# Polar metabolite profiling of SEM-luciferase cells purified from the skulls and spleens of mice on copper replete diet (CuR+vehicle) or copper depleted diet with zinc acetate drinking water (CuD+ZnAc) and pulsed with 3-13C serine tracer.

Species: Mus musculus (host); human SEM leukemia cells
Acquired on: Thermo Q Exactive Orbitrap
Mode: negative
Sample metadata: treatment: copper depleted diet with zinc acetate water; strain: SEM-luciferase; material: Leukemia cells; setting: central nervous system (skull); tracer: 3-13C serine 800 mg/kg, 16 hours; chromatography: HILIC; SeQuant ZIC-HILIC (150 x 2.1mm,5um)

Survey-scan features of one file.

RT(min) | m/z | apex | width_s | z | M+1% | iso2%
5.26 | 129.020 | 1.5e7 | 43 | - | - | -
5.26 | 177.041 | 8.5e6 | 22 | - | - | -
5.34 | 110.991 | 2.1e7 | 5 | - | - | -
5.34 | 99.009 | 7.8e6 | 7 | - | - | -
5.38 | 129.019 | 3.6e7 | 7 | - | - | -
5.40 | 110.991 | 2.3e7 | 17 | - | - | -
5.40 | 139.989 | 7.1e6 | 6 | - | - | -
5.42 | 586.994 | 9.1e6 | 55 | - | - | -
5.44 | 112.988 | 1.2e7 | 9 | - | - | -
5.47 | 139.989 | 4.6e6 | 7 | - | - | -
5.49 | 99.009 | 1.4e7 | 13 | 1 | 6 | -
5.49 | 111.009 | 1.4e7 | 24 | 1 | 8 | -
5.49 | 145.014 | 8.0e6 | 25 | - | - | -
5.49 | 85.030 | 6.0e6 | 14 | - | - | -
5.49 | 347.026 | 5.2e6 | 17 | 1 | 15 | -
5.49 | 102.020 | 3.8e6 | 21 | - | - | -
5.51 | 129.020 | 4.6e7 | 12 | 1 | 6 | -
5.51 | 173.009 | 3.7e7 | 23 | 1 | 7 | -
5.51 | 233.031 | 2.2e7 | 30 | 1 | 9 | -
5.51 | 112.988 | 1.7e7 | 6 | 1 | 5 | -
5.51 | 190.036 | 9.6e6 | 24 | - | - | -
5.53 | 142.999 | 2.8e7 | 29 | 1 | 6 | -
5.57 | 138.986 | 6.5e7 | 9 | 1 | 7 | -
5.57 | 129.020 | 4.2e7 | 8 | - | - | -
5.57 | 391.034 | 1.1e7 | 60 | 1 | 14 | -
5.59 | 155.000 | 5.5e6 | 12 | - | - | -
5.67 | 85.030 | 4.4e6 | 8 | - | - | -
5.67 | 409.044 | 4.2e6 | 27 | - | - | -
5.67 | 155.000 | 4.0e6 | 9 | - | - | -
5.71 | 116.072 | 1.1e7 | 7 | - | - | -
5.76 | 758.971 | 9.8e6 | 88 | - | - | -
5.76 | 99.009 | 8.0e6 | 5 | - | - | -
5.76 | 128.035 | 6.1e6 | 78 | - | - | -
5.78 | 110.991 | 6.1e6 | 7 | - | - | -
5.88 | 122.086 | 3.6e6 | 22 | - | - | -
5.90 | 116.072 | 2.4e7 | 20 | 1 | 6 | -
5.90 | 141.017 | 3.9e6 | 18 | - | - | -
5.94 | 362.994 | 2.6e7 | 60 | 1 | 15 | -
5.94 | 275.014 | 1.9e7 | 99 | 1 | 12 | 5
5.96 | 145.014 | 4.9e6 | 25 | 1 | 8 | -
5.99 | 114.056 | 4.3e7 | 21 | 1 | 6 | -
5.99 | 128.036 | 7.1e6 | 15 | - | - | -
5.99 | 365.037 | 3.9e6 | 18 | 1 | 14 | -
6.01 | 254.016 | 4.2e6 | 17 | 1 | 6 | -
6.19 | 364.992 | 1.4e8 | 16 | 1 | 16 | 8
6.19 | 123.999 | 6.2e6 | 9 | 1 | 7 | -
6.19 | 146.046 | 5.0e6 | 18 | - | - | -
6.19 | 119.035 | 4.7e6 | 21 | - | - | -
6.21 | 75.009 | 9.1e6 | 17 | - | - | -
6.21 | 321.002 | 6.5e6 | 15 | 1 | 27 | 9
6.21 | 518.964 | 5.2e6 | 15 | 1 | 22 | -
6.22 | 274.001 | 2.2e7 | 8 | 1 | 14 | 13
6.22 | 111.009 | 6.6e6 | 22 | - | - | -
6.22 | 230.011 | 6.2e6 | 8 | 1 | 13 | 11
6.22 | 101.025 | 5.9e6 | 60 | 1 | 5 | -
6.22 | 152.996 | 3.8e6 | 16 | - | - | -
6.24 | 333.020 | 1.0e7 | 14 | 1 | 15 | -
6.24 | 461.076 | 8.6e6 | 26 | - | - | -
6.24 | 242.029 | 6.3e6 | 9 | 1 | 11 | -
6.24 | 383.048 | 5.7e6 | 48 | 1 | 15 | -
6.24 | 289.029 | 4.7e6 | 16 | 1 | 16 | -
6.26 | 191.020 | 4.6e7 | 41 | 1 | 7 | 1
6.26 | 303.036 | 8.6e6 | 20 | 1 | 20 | 79
6.26 | 138.002 | 4.8e6 | 28 | 1 | 10 | -
6.28 | 105.019 | 4.9e7 | 13 | 1 | 3 | -
6.28 | 219.032 | 5.6e6 | 10 | 1 | 8 | -
6.28 | 243.051 | 3.7e6 | 24 | 1 | 13 | -
6.30 | 261.062 | 1.6e8 | 17 | 1 | 11 | 2
6.30 | 257.982 | 8.9e7 | 36 | 1 | 14 | 9
6.30 | 171.030 | 3.0e7 | 18 | 1 | 8 | 1
6.30 | 180.067 | 2.5e7 | 14 | 1 | 10 | -
6.30 | 350.976 | 1.1e7 | 18 | 1 | 14 | 9
6.30 | 181.992 | 9.8e6 | 24 | 1 | 8 | 5
6.30 | 190.094 | 9.5e6 | 13 | - | - | -
6.30 | 111.009 | 7.8e6 | 10 | - | - | -
6.30 | 229.987 | 5.1e6 | 26 | - | - | -
6.30 | 85.030 | 4.2e6 | 46 | - | - | -
6.30 | 375.075 | 4.2e6 | 14 | 1 | 15 | -
6.30 | 110.991 | 3.8e6 | 60 | - | - | -
6.32 | 135.030 | 5.4e6 | 22 | - | - | -
6.32 | 201.041 | 3.9e6 | 26 | - | - | -
6.34 | 112.988 | 3.7e6 | 46 | - | - | -
6.38 | 147.030 | 1.8e7 | 85 | - | - | -
6.38 | 323.063 | 1.3e7 | 22 | 1 | 12 | 3
6.40 | 259.046 | 6.4e6 | 30 | - | - | -
6.51 | 198.990 | 6.2e6 | 75 | 1 | 11 | -
6.57 | 190.036 | 2.2e7 | 62 | 1 | 7 | -
6.59 | 311.169 | 9.4e6 | 71 | - | - | -
6.61 | 130.015 | 1.7e7 | 33 | - | - | -
6.65 | 94.981 | 1.2e7 | 38 | - | - | -
6.74 | 153.997 | 3.3e7 | 40 | - | - | -
6.76 | 167.021 | 8.2e6 | 15 | 1 | 8 | -
6.78 | 363.039 | 9.4e6 | 13 | 1 | 13 | -
6.82 | 195.051 | 1.3e7 | 22 | - | - | -
6.82 | 355.053 | 4.5e6 | 25 | 1 | 14 | -
6.82 | 367.070 | 4.1e6 | 15 | 1 | 15 | -
6.86 | 289.996 | 9.3e6 | 32 | 1 | 9 | -
6.88 | 335.044 | 5.2e7 | 22 | 1 | 11 | 2
6.88 | 173.009 | 4.1e7 | 28 | 1 | 7 | -
6.88 | 334.047 | 1.3e7 | 22 | - | - | -
6.88 | 337.059 | 1.1e7 | 21 | 1 | 12 | -
6.88 | 339.075 | 4.7e6 | 20 | 1 | 10 | -
6.92 | 245.044 | 3.9e7 | 25 | 1 | 6 | -
6.92 | 325.185 | 1.4e7 | 62 | 1 | 20 | 2
6.92 | 309.064 | 1.3e7 | 24 | - | - | -
6.92 | 339.201 | 8.7e6 | 61 | 1 | 21 | 5
6.92 | 255.233 | 5.8e6 | 62 | 1 | 20 | -
6.94 | 163.025 | 1.3e8 | 25 | 1 | 6 | 1
6.94 | 307.049 | 5.7e7 | 24 | 1 | 11 | 2
6.94 | 165.041 | 5.0e7 | 25 | - | - | -
6.94 | 306.052 | 1.5e7 | 24 | - | - | -
6.94 | 316.992 | 9.3e6 | 20 | 1 | 15 | -
6.94 | 320.999 | 8.2e6 | 20 | - | - | -
6.95 | 135.030 | 2.6e8 | 27 | 1 | 5 | 1
6.95 | 103.004 | 3.3e7 | 24 | 1 | 3 | 1
6.95 | 154.999 | 4.8e6 | 38 | - | - | -
6.95 | 308.067 | 3.7e6 | 23 | - | - | -
6.99 | 279.053 | 6.0e7 | 25 | 1 | 9 | 2
6.99 | 106.996 | 4.9e6 | 50 | 1 | 9 | -
7.03 | 278.057 | 1.5e7 | 25 | - | - | -
7.05 | 365.994 | 3.8e6 | 27 | 1 | 15 | -
7.20 | 154.015 | 7.5e6 | 16 | 1 | 6 | -
7.20 | 96.970 | 6.8e6 | 7 | - | - | -
7.28 | 309.047 | 7.4e6 | 15 | 1 | 12 | -
7.28 | 136.033 | 6.1e6 | 8 | - | - | -
7.28 | 281.052 | 5.4e6 | 13 | 1 | 9 | -
7.30 | 319.049 | 3.9e6 | 21 | 1 | 16 | -
7.32 | 96.970 | 9.4e6 | 7 | - | - | -
7.32 | 337.042 | 5.3e6 | 32 | 1 | 18 | -
7.36 | 289.038 | 3.9e6 | 15 | 1 | 10 | -
7.38 | 321.048 | 4.3e6 | 18 | 1 | 16 | -
7.42 | 92.928 | 4.0e6 | 29 | - | - | -
7.43 | 87.009 | 1.1e7 | 16 | 1 | 7 | -
7.43 | 71.014 | 4.5e6 | 14 | - | - | -
7.47 | 255.048 | 3.4e7 | 13 | 1 | 14 | 13
7.49 | 71.014 | 5.4e6 | 9 | - | - | -
7.49 | 144.007 | 3.9e6 | 30 | - | - | -
7.51 | 145.014 | 2.1e9 | 21 | 1 | 5 | 1
7.51 | 291.036 | 2.2e7 | 18 | 1 | 11 | -
7.51 | 214.997 | 7.2e6 | 19 | - | - | -
7.53 | 115.004 | 5.8e7 | 23 | - | - | -
7.53 | 180.991 | 2.8e7 | 19 | 1 | 6 | 32
7.53 | 161.009 | 4.9e6 | 28 | - | - | -
7.55 | 145.019 | 1.2e7 | 15 | - | - | -
7.55 | 145.022 | 5.8e6 | 18 | - | - | -
7.57 | 118.051 | 2.0e7 | 8 | - | - | -
7.61 | 182.010 | 3.8e6 | 60 | - | - | -
7.63 | 391.034 | 4.9e6 | 22 | 1 | 17 | -
7.63 | 278.999 | 3.9e6 | 9 | - | - | -
7.64 | 142.999 | 4.0e7 | 13 | 1 | 6 | -
7.64 | 154.062 | 1.4e7 | 14 | 1 | 8 | -
7.64 | 231.051 | 6.4e6 | 11 | 1 | 17 | -
7.64 | 175.017 | 6.1e6 | 19 | - | - | -
7.64 | 226.013 | 4.7e6 | 42 | - | - | -
7.64 | 163.074 | 4.5e6 | 13 | - | - | -
7.64 | 71.014 | 4.0e6 | 6 | - | - | -
7.66 | 226.997 | 8.4e7 | 14 | 1 | 7 | 33
7.66 | 118.051 | 2.3e7 | 9 | 1 | 6 | -
7.66 | 208.986 | 1.8e7 | 38 | 1 | 7 | 36
7.66 | 175.033 | 6.7e6 | 10 | - | - | -
7.66 | 323.063 | 6.0e6 | 25 | 1 | 15 | -
7.66 | 175.018 | 5.7e6 | 11 | - | - | -
7.68 | 292.073 | 2.1e7 | 15 | 1 | 10 | 32
7.68 | 242.080 | 1.9e7 | 15 | 1 | 7 | -
7.68 | 195.051 | 1.4e7 | 11 | 1 | 7 | -
7.68 | 96.970 | 1.2e7 | 22 | - | - | -
7.70 | 311.063 | 5.1e6 | 9 | - | - | -
7.72 | 365.054 | 5.7e6 | 21 | 1 | 16 | -
7.74 | 165.041 | 1.9e8 | 14 | 1 | 6 | 1
7.74 | 88.041 | 8.0e6 | 5 | - | - | -
7.74 | 98.967 | 4.9e6 | 29 | - | - | -
7.76 | 339.075 | 2.8e7 | 10 | 1 | 9 | 24
7.76 | 338.079 | 6.8e6 | 10 | - | - | -
7.76 | 128.035 | 5.6e6 | 32 | - | - | -
7.76 | 94.981 | 4.6e6 | 6 | - | - | -
7.80 | 96.970 | 1.4e7 | 13 | - | - | -
7.80 | 272.089 | 6.2e6 | 26 | 1 | 14 | -
7.80 | 171.007 | 4.7e6 | 14 | 1 | 6 | -
7.82 | 331.073 | 6.9e7 | 28 | 1 | 14 | 4
7.82 | 349.059 | 8.0e6 | 22 | - | - | -
7.85 | 88.041 | 2.2e7 | 16 | 1 | 3 | -
7.85 | 147.030 | 1.6e7 | 11 | - | - | -
7.85 | 255.993 | 6.4e6 | 11 | 1 | 12 | -
7.85 | 334.077 | 5.9e6 | 28 | - | - | -
7.85 | 563.950 | 5.1e6 | 18 | 1 | 25 | -
7.85 | 318.097 | 3.8e6 | 14 | 1 | 8 | -
7.87 | 168.013 | 2.1e7 | 13 | 1 | 15 | 6
7.87 | 265.057 | 5.0e6 | 15 | 1 | 9 | -
7.87 | 249.026 | 3.9e6 | 54 | - | - | -
7.93 | 257.982 | 1.1e7 | 30 | 1 | 14 | -
7.93 | 94.981 | 9.3e6 | 10 | - | - | -
7.97 | 96.970 | 9.4e6 | 8 | - | - | -
7.97 | 128.036 | 5.9e6 | 13 | - | - | -
7.99 | 94.981 | 9.8e6 | 9 | - | - | -
8.01 | 346.057 | 4.1e7 | 10 | 1 | 16 | -
8.03 | 245.031 | 9.6e6 | 17 | 1 | 10 | -
8.05 | 522.089 | 1.5e7 | 9 | 1 | 26 | -
8.05 | 375.038 | 1.4e7 | 8 | 1 | 15 | -
8.05 | 119.035 | 4.0e6 | 13 | - | - | -
8.06 | 87.009 | 2.2e7 | 6 | - | - | -
8.06 | 145.062 | 1.0e7 | 10 | 1 | 8 | -
8.08 | 176.028 | 5.0e8 | 6 | - | - | -
8.08 | 175.015 | 3.5e7 | 22 | - | - | -
8.08 | 456.087 | 6.6e6 | 14 | 1 | 20 | -
8.08 | 471.072 | 5.9e6 | 8 | - | - | -
8.10 | 124.008 | 1.8e8 | 15 | 1 | 2 | -
8.10 | 322.022 | 1.2e7 | 22 | - | - | -
8.10 | 71.014 | 6.2e6 | 6 | - | - | -
8.10 | 838.141 | 5.1e6 | 10 | 1 | 42 | -
8.12 | 300.040 | 8.1e7 | 15 | - | - | -
8.12 | 271.005 | 6.7e6 | 13 | - | - | -
8.12 | 391.034 | 6.0e6 | 18 | - | - | -
8.16 | 175.088 | 1.6e7 | 8 | - | - | -
8.16 | 175.008 | 9.0e6 | 10 | - | - | -
8.16 | 126.003 | 8.8e6 | 16 | - | - | -
8.18 | 87.009 | 3.8e7 | 5 | - | - | -
8.18 | 174.018 | 3.0e7 | 39 | - | - | -
8.18 | 249.022 | 8.8e6 | 11 | - | - | -
8.18 | 301.044 | 7.5e6 | 14 | - | - | -
8.18 | 302.036 | 4.0e6 | 13 | - | - | -
8.20 | 175.036 | 1.9e7 | 8 | - | - | -
8.20 | 174.997 | 5.3e6 | 31 | - | - | -
8.22 | 174.962 | 1.8e7 | 5 | 1 | 11 | -
8.22 | 175.086 | 1.7e7 | 14 | - | - | -
8.22 | 175.009 | 1.4e7 | 18 | - | - | -
8.22 | 175.004 | 6.1e6 | 11 | - | - | -
8.22 | 175.051 | 5.3e6 | 14 | - | - | -
8.22 | 176.022 | 5.1e6 | 14 | - | - | -
8.27 | 175.017 | 7.7e7 | 17 | 1 | 8 | -
8.27 | 175.033 | 6.0e7 | 15 | - | - | -
8.29 | 175.013 | 1.6e7 | 24 | - | - | -
8.29 | 253.002 | 3.6e6 | 23 | - | - | -
8.31 | 99.009 | 7.9e6 | 24 | - | - | -
8.31 | 211.002 | 7.0e6 | 37 | - | - | -
8.33 | 175.025 | 1.1e10 | 34 | 1 | 7 | 1
8.33 | 115.004 | 2.4e8 | 25 | - | - | -
8.33 | 87.009 | 4.6e7 | 8 | 1 | 4 | -
8.33 | 113.025 | 1.5e7 | 35 | - | - | -
8.33 | 71.014 | 9.9e6 | 26 | - | - | -
8.35 | 351.058 | 3.3e8 | 32 | 1 | 14 | -
8.39 | 175.018 | 7.0e7 | 30 | - | - | -
8.39 | 87.009 | 4.0e7 | 11 | 1 | 5 | -
8.41 | 174.963 | 2.1e7 | 21 | - | - | -
8.43 | 359.044 | 3.8e7 | 46 | - | - | -
8.43 | 116.007 | 1.2e7 | 33 | - | - | -
8.43 | 175.006 | 6.6e6 | 10 | - | - | -
8.43 | 175.046 | 5.7e6 | 34 | - | - | -
8.43 | 454.157 | 3.6e6 | 24 | - | - | -
8.47 | 175.033 | 5.8e7 | 14 | - | - | -
8.47 | 175.037 | 1.6e7 | 23 | - | - | -
8.48 | 353.063 | 1.1e7 | 29 | - | - | -
8.52 | 373.040 | 4.4e7 | 38 | 1 | 15 | -
8.52 | 175.089 | 2.0e7 | 10 | - | - | -
8.52 | 175.043 | 8.4e6 | 33 | - | - | -
8.52 | 175.049 | 5.2e6 | 22 | - | - | -
8.54 | 127.004 | 2.4e7 | 25 | 1 | 6 | -
8.54 | 175.046 | 5.3e6 | 6 | - | - | -
8.54 | 389.014 | 4.1e6 | 29 | - | - | -
8.56 | 112.988 | 1.0e7 | 53 | - | - | -
8.62 | 277.057 | 1.1e7 | 27 | - | - | -
8.62 | 358.047 | 1.0e7 | 45 | - | - | -
8.62 | 360.047 | 5.0e6 | 44 | 1 | 31 | -
8.64 | 128.036 | 5.4e7 | 6 | - | - | -
8.64 | 175.033 | 3.2e7 | 8 | - | - | -
8.64 | 154.999 | 1.9e7 | 30 | - | - | -
8.64 | 489.086 | 9.3e6 | 13 | 1 | 36 | 17
8.64 | 665.120 | 5.8e6 | 10 | 1 | 32 | -
8.64 | 174.964 | 5.8e6 | 13 | - | - | -
8.64 | 406.010 | 3.8e6 | 9 | - | - | -
8.66 | 138.020 | 1.9e7 | 6 | - | - | -
8.66 | 164.012 | 9.7e6 | 13 | - | - | -
8.68 | 313.054 | 9.4e7 | 14 | 1 | 18 | 14
8.68 | 102.056 | 3.0e7 | 10 | 1 | 5 | -
8.68 | 111.009 | 8.8e6 | 30 | - | - | -
8.68 | 573.032 | 8.2e6 | 10 | 1 | 28 | -
8.68 | 329.031 | 6.2e6 | 14 | - | - | -
8.68 | 291.084 | 5.7e6 | 14 | - | - | -
8.68 | 182.010 | 4.2e6 | 25 | - | - | -
8.68 | 74.025 | 4.1e6 | 13 | - | - | -
8.69 | 146.046 | 4.7e8 | 14 | 1 | 6 | 1
8.69 | 128.036 | 6.7e7 | 11 | 1 | 6 | -
8.69 | 156.023 | 5.1e7 | 14 | 2 | 14 | -
8.69 | 534.124 | 1.9e7 | 13 | 1 | 18 | 5
8.69 | 135.030 | 1.0e7 | 27 | - | - | -
8.69 | 309.019 | 1.0e7 | 11 | 1 | 17 | -
8.69 | 311.169 | 8.7e6 | 63 | 1 | 12 | -
8.69 | 325.185 | 8.4e6 | 98 | 1 | 18 | -
8.69 | 175.089 | 6.4e6 | 11 | - | - | -
8.69 | 169.992 | 4.5e6 | 46 | - | - | -
8.71 | 367.053 | 4.2e7 | 23 | 1 | 14 | -
8.71 | 106.996 | 1.4e7 | 19 | - | - | -
8.71 | 157.022 | 7.2e6 | 14 | - | - | -
8.71 | 157.015 | 5.5e6 | 31 | - | - | -
8.73 | 390.082 | 1.1e7 | 13 | 1 | 14 | -
8.73 | 396.999 | 8.5e6 | 14 | 1 | 17 | -
8.73 | 344.061 | 5.9e6 | 13 | 1 | 16 | -
8.75 | 375.039 | 1.4e7 | 33 | 1 | 17 | -
8.77 | 305.052 | 3.6e6 | 24 | - | - | -
8.79 | 214.049 | 2.8e7 | 14 | 1 | 6 | -
8.79 | 101.025 | 9.6e6 | 36 | - | - | -
8.83 | 131.083 | 7.1e6 | 6 | - | - | -
8.85 | 96.970 | 9.5e6 | 28 | - | - | -
8.85 | 182.059 | 8.9e6 | 24 | 1 | 7 | -
8.85 | 160.062 | 5.6e6 | 11 | 1 | 9 | -
8.87 | 94.981 | 1.2e7 | 18 | - | - | -
8.87 | 175.019 | 6.5e6 | 8 | - | - | -
8.87 | 244.059 | 5.4e6 | 25 | 1 | 9 | -
8.87 | 137.041 | 4.3e6 | 14 | - | - | -
8.89 | 132.030 | 6.1e7 | 13 | 1 | 5 | 1
8.89 | 147.030 | 2.4e7 | 23 | - | - | -
8.89 | 174.041 | 9.3e6 | 15 | - | - | -
8.90 | 111.009 | 8.6e6 | 9 | - | - | -
8.90 | 174.089 | 7.3e6 | 15 | 1 | 7 | -
8.92 | 131.083 | 9.7e6 | 11 | 1 | 6 | -
8.94 | 300.050 | 3.6e6 | 16 | - | - | -
8.98 | 176.028 | 3.5e7 | 16 | - | - | -
8.98 | 435.079 | 1.4e7 | 16 | 1 | 21 | -
9.00 | 503.056 | 1.3e8 | 16 | 1 | 21 | 7
9.00 | 304.062 | 9.8e7 | 15 | 1 | 12 | 4
9.00 | 106.996 | 1.5e7 | 21 | - | - | -
9.00 | 123.999 | 9.8e6 | 42 | - | - | -
9.00 | 307.065 | 7.8e6 | 16 | 1 | 10 | 9
9.00 | 343.996 | 5.1e6 | 14 | 1 | 12 | -
9.00 | 142.999 | 4.1e6 | 32 | - | - | -
9.02 | 153.997 | 1.7e8 | 22 | - | - | -
9.02 | 506.059 | 1.2e7 | 16 | 1 | 17 | 9
9.02 | 155.993 | 7.7e6 | 21 | - | - | -
9.02 | 251.024 | 5.8e6 | 15 | 2 | 22 | -
9.04 | 426.956 | 8.7e6 | 26 | - | - | -
9.06 | 347.039 | 5.1e6 | 11 | 1 | 11 | -
9.08 | 171.007 | 4.7e7 | 14 | 1 | 4 | -
9.08 | 128.036 | 2.2e7 | 17 | - | - | -
9.08 | 75.009 | 1.6e7 | 10 | 1 | 3 | -
9.08 | 127.004 | 1.0e7 | 43 | - | - | -
9.08 | 175.995 | 4.2e6 | 13 | 2 | 14 | -
9.10 | 352.998 | 8.4e6 | 14 | 1 | 13 | 59
9.10 | 99.009 | 6.0e6 | 18 | - | - | -
9.11 | 129.020 | 4.3e7 | 15 | - | - | -
9.13 | 363.034 | 4.7e6 | 17 | 1 | 10 | -
9.15 | 94.981 | 1.3e7 | 10 | - | - | -
9.15 | 112.988 | 3.6e6 | 5 | - | - | -
9.23 | 385.064 | 8.0e6 | 32 | - | - | -
9.23 | 117.019 | 6.4e6 | 11 | - | - | -
9.23 | 85.030 | 6.1e6 | 11 | - | - | -
9.23 | 429.059 | 6.0e6 | 14 | 1 | 14 | -
9.27 | 323.029 | 1.5e7 | 14 | 1 | 11 | 3
9.27 | 339.058 | 9.5e6 | 17 | 1 | 14 | -
9.31 | 277.944 | 2.9e7 | 17 | 1 | 7 | 10
9.31 | 130.023 | 7.5e6 | 11 | - | - | -
9.33 | 94.981 | 1.2e7 | 14 | - | - | -
9.33 | 135.030 | 1.0e7 | 29 | - | - | -
9.34 | 145.015 | 1.1e7 | 26 | 1 | 7 | -
9.34 | 85.030 | 1.0e7 | 11 | - | - | -
9.34 | 134.047 | 4.3e6 | 24 | - | - | -
9.36 | 87.009 | 4.8e7 | 13 | 1 | 4 | -
9.36 | 117.019 | 1.4e7 | 8 | 1 | 6 | -
9.36 | 106.996 | 1.2e7 | 14 | - | - | -
9.38 | 426.023 | 5.4e7 | 14 | 1 | 17 | -
9.38 | 111.009 | 2.8e7 | 25 | 1 | 6 | -
9.38 | 165.041 | 1.7e7 | 25 | - | - | -
9.40 | 391.034 | 5.3e7 | 20 | - | - | -
9.40 | 302.534 | 1.6e7 | 15 | 2 | 22 | -
9.40 | 346.057 | 9.1e6 | 17 | - | - | -
9.40 | 71.014 | 3.7e6 | 31 | - | - | -
9.40 | 384.051 | 3.6e6 | 21 | 1 | 22 | -
9.42 | 606.076 | 4.0e7 | 15 | 1 | 21 | 6
9.42 | 427.055 | 2.2e7 | 16 | 1 | 15 | -
9.42 | 128.036 | 1.4e7 | 5 | - | - | -
9.42 | 426.058 | 5.6e6 | 20 | - | - | -
9.44 | 191.020 | 2.1e8 | 28 | 1 | 7 | 2
9.44 | 147.030 | 1.9e8 | 25 | 1 | 6 | 1
9.44 | 129.020 | 1.6e8 | 26 | 1 | 6 | 1
9.44 | 87.009 | 5.3e7 | 7 | 1 | 4 | -
9.44 | 209.031 | 4.0e7 | 24 | - | - | -
9.44 | 101.025 | 1.8e7 | 29 | 1 | 5 | -
9.44 | 408.048 | 1.4e7 | 20 | - | - | -
9.44 | 419.069 | 9.5e6 | 20 | 1 | 15 | 6
9.44 | 83.014 | 4.9e6 | 30 | - | - | -
9.44 | 89.025 | 4.2e6 | 44 | - | - | -
9.46 | 409.044 | 5.7e7 | 20 | 1 | 14 | 4
9.46 | 383.048 | 2.5e7 | 21 | - | - | -
9.46 | 401.059 | 2.1e7 | 20 | 1 | 14 | 4
9.46 | 99.009 | 1.6e7 | 11 | 1 | 6 | -
9.46 | 390.037 | 1.3e7 | 20 | - | - | -
9.46 | 94.981 | 1.1e7 | 6 | - | - | -
9.46 | 392.037 | 7.3e6 | 21 | 1 | 25 | -
9.48 | 85.030 | 1.1e7 | 8 | - | - | -
9.48 | 341.074 | 7.2e6 | 31 | 1 | 14 | -
9.52 | 128.036 | 1.4e7 | 10 | - | - | -
9.57 | 78.959 | 8.0e6 | 6 | - | - | -
9.57 | 539.068 | 4.8e6 | 12 | 1 | 24 | 5
9.59 | 145.014 | 1.0e7 | 25 | - | - | -
9.61 | 105.019 | 9.3e6 | 7 | - | - | -
9.61 | 173.016 | 4.4e6 | 15 | 2 | 21 | -
9.63 | 347.041 | 4.7e7 | 14 | 1 | 17 | 3
9.65 | 140.012 | 1.5e8 | 17 | 1 | 3 | 1
9.65 | 281.031 | 2.5e7 | 13 | 1 | 6 | -
9.65 | 488.060 | 7.1e6 | 13 | 1 | 21 | 6
9.65 | 303.014 | 3.8e6 | 14 | - | - | -
9.71 | 163.025 | 2.8e7 | 16 | 1 | 5 | -
